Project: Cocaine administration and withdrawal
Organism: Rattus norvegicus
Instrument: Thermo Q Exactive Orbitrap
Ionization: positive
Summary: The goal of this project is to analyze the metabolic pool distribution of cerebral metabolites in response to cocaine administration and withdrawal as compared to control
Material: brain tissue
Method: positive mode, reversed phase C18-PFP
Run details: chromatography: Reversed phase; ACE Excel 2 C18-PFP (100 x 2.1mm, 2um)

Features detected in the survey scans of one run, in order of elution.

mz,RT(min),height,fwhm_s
144.3,2.36,4.4e4,3
440.9,2.37,9.5e4,3
248.1,2.38,4.5e4,2
162.1,2.39,3.2e4,18
292.3,2.39,2.8e4,3
262.1,2.41,1.0e5,2
195.1,2.41,7.4e4,19
626.7,2.41,7.9e4,2
413.0,2.42,8.7e4,2
339.9,2.42,3.2e4,3
526.8,2.42,3.0e4,3
95.3,2.43,8.0e4,5
305.3,2.43,4.2e4,3
813.3,2.43,3.1e4,3
283.2,2.43,3.1e4,3
693.9,2.43,2.9e4,3
314.1,2.44,7.5e4,2
237.1,2.44,5.6e4,2
253.8,2.44,5.5e4,2
177.0,2.44,4.4e4,4
259.1,2.44,2.8e4,4
545.4,2.45,4.3e4,2
477.2,2.46,5.5e4,3
354.1,2.46,4.1e4,2
503.1,2.46,2.9e4,2
794.5,2.46,5.1e4,2
425.9,2.46,4.9e4,2
457.4,2.47,8.3e4,2
440.2,2.47,5.5e4,2
218.1,2.47,4.1e4,7
596.7,2.47,4.0e4,3
649.6,2.47,2.8e4,2
307.2,2.48,4.8e4,2
761.2,2.48,6.5e4,2
577.9,2.48,4.6e4,3
436.0,2.48,3.4e4,2
330.0,2.49,3.0e4,8
469.6,2.50,1.2e5,2
199.0,2.50,6.7e4,19
703.6,2.50,6.4e4,2
